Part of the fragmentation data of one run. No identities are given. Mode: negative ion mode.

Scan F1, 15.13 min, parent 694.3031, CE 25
648.632 = 9999 | 392.392 = 2614 | 237.223 = 914 | 263.238 = 852 | 618.621 = 825 | 367.360 = 805 | 366.375 = 709 | 349.347 = 488 | 408.387 = 341 | 600.619 = 295
392.098 = 244 | 642.665 = 239 | 579.500 = 228 | 562.890 = 204

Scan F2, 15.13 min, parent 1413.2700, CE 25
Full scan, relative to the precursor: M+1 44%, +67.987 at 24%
112.985 = 9999 | 301.895 = 2536 | 303.785 = 1612 | 389.034 = 1570 | 446.891 = 1487 | 686.460 = 1440 | 584.463 = 1391

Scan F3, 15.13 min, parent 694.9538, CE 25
648.633 = 9999 | 392.392 = 2512 | 649.636 = 2458 | 237.224 = 986 | 263.240 = 964 | 366.376 = 645 | 367.360 = 577 | 618.624 = 564 | 349.348 = 551 | 408.386 = 410
616.605 = 305 | 275.095 = 211

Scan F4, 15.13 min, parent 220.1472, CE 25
220.147 = 9999 | 159.894 = 1191 | 218.387 = 781 | 126.455 = 742 | 87.158 = 732 | 98.432 = 632 | 102.816 = 618

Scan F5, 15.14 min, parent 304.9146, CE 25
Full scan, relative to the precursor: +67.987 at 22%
174.956 = 9999 | 146.961 = 1672 | 304.915 = 364

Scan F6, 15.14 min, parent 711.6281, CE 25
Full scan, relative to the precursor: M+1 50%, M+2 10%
301.902 = 9999 | 371.205 = 6171 | 608.084 = 5898 | 168.119 = 5532 | 158.910 = 5410 | 250.749 = 5185 | 224.876 = 5078

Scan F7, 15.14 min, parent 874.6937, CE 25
281.249 = 9999 | 814.680 = 8852 | 874.700 = 8393 | 301.903 = 5893 | 838.714 = 3693 | 265.885 = 3623 | 616.443 = 3247 | 138.133 = 3227 | 462.205 = 3108 | 593.046 = 3098

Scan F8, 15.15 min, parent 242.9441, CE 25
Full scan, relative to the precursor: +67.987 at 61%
174.956 = 9999 | 146.961 = 2593

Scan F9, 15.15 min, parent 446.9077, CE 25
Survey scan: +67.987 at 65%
174.956 = 9999 | 242.944 = 4389 | 146.960 = 372

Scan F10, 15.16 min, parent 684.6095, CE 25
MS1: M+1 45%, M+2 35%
301.943 = 9999 | 684.617 = 6450 | 460.462 = 6171 | 81.650 = 5297 | 109.257 = 4760

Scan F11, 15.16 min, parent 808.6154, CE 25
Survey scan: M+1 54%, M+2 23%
115.920 = 9999 | 158.975 = 7538 | 100.933 = 1384 | 99.925 = 391 | 116.928 = 222 | 161.965 = 215 | 452.710 = 214

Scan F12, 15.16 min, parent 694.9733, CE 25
648.633 = 9999 | 649.637 = 3257 | 392.392 = 2871 | 263.238 = 870 | 366.376 = 818 | 237.222 = 801 | 349.349 = 698 | 618.622 = 696 | 408.387 = 531 | 367.359 = 493
393.394 = 478 | 600.614 = 299 | 249.248 = 258 | 616.609 = 251 | 126.991 = 224

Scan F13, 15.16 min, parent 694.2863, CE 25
648.633 = 9999 | 392.392 = 1983 | 366.375 = 785 | 237.223 = 713 | 618.629 = 676 | 349.350 = 647 | 408.385 = 627 | 263.238 = 532 | 367.362 = 476 | 616.609 = 278
170.883 = 272 | 236.128 = 271 | 498.800 = 258

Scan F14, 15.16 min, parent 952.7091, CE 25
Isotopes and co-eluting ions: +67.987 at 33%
112.985 = 9999 | 419.395 = 998 | 791.936 = 600 | 558.283 = 568 | 331.268 = 565 | 241.931 = 499 | 408.083 = 473

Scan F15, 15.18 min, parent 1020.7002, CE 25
112.985 = 9999 | 301.956 = 2734 | 247.977 = 1960 | 132.994 = 1609 | 106.022 = 1544

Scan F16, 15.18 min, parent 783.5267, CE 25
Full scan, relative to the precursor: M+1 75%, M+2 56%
783.528 = 9999 | 103.920 = 6513 | 503.284 = 5351 | 175.921 = 4079 | 149.905 = 3352 | 737.527 = 3083 | 386.160 = 2895 | 377.929 = 2197

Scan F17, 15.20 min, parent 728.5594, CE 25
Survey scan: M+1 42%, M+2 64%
78.918 = 9999 | 281.250 = 4938 | 728.566 = 1157 | 300.313 = 829 | 309.281 = 817 | 304.914 = 706

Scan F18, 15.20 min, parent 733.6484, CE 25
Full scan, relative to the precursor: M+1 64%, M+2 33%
84.008 = 9999 | 215.975 = 4162 | 82.953 = 3923 | 245.249 = 3186 | 96.103 = 2898

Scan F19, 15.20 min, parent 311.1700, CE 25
174.956 = 9999 | 311.169 = 1814 | 146.961 = 866 | 242.945 = 284

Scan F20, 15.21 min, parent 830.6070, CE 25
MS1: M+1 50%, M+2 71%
281.250 = 9999 | 112.985 = 3650 | 770.573 = 3061 | 301.902 = 1192 | 282.252 = 1044 | 168.043 = 991 | 283.256 = 718 | 756.753 = 674 | 575.372 = 651 | 220.247 = 587
175.152 = 534 | 146.092 = 501

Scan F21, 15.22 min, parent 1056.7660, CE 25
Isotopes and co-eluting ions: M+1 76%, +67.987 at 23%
303.234 = 9999 | 988.775 = 4531 | 301.947 = 3916 | 254.045 = 1553 | 760.361 = 1549 | 174.955 = 1511 | 544.423 = 1487 | 504.806 = 1376 | 182.206 = 1282

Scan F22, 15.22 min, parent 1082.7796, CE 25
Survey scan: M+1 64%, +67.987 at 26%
303.234 = 9999 | 1014.782 = 8222 | 329.249 = 3755 | 329.956 = 1875 | 937.225 = 1789 | 113.870 = 1759

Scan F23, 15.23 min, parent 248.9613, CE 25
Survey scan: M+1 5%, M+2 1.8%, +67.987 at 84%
112.985 = 9999 | 180.910 = 381

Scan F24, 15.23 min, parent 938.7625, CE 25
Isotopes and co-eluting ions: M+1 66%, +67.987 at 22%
281.250 = 9999 | 938.764 = 4040 | 255.234 = 1489 | 253.219 = 448 | 375.233 = 409 | 674.516 = 352 | 78.958 = 234 | 656.511 = 218

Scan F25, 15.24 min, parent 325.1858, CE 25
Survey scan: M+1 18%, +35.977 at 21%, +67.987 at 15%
325.185 = 9999 | 189.008 = 3049 | 214.183 = 609 | 104.953 = 534 | 146.961 = 486 | 126.904 = 329 | 301.907 = 285 | 283.008 = 209 | 102.956 = 206 | 93.966 = 186

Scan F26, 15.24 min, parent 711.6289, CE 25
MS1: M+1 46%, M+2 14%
597.702 = 9999 | 609.800 = 9873 | 217.124 = 9441

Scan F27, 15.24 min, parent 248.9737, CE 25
112.985 = 9999 | 248.974 = 6249 | 180.911 = 344 | 180.973 = 229

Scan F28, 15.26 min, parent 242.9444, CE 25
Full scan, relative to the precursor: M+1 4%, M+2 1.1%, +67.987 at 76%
174.956 = 9999 | 146.961 = 2605

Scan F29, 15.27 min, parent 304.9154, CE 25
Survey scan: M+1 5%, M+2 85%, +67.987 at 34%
174.956 = 9999 | 146.961 = 1599 | 304.915 = 369

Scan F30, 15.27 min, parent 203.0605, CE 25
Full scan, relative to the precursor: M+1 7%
161.013 = 9999 | 203.060 = 2644 | 118.966 = 959 | 114.938 = 835 | 156.999 = 607 | 160.893 = 535 | 158.997 = 497 | 201.045 = 243 | 116.928 = 212 | 115.920 = 205

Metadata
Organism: Homo sapiens
Acquired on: ABI Sciex 6600 TripleTOF
Study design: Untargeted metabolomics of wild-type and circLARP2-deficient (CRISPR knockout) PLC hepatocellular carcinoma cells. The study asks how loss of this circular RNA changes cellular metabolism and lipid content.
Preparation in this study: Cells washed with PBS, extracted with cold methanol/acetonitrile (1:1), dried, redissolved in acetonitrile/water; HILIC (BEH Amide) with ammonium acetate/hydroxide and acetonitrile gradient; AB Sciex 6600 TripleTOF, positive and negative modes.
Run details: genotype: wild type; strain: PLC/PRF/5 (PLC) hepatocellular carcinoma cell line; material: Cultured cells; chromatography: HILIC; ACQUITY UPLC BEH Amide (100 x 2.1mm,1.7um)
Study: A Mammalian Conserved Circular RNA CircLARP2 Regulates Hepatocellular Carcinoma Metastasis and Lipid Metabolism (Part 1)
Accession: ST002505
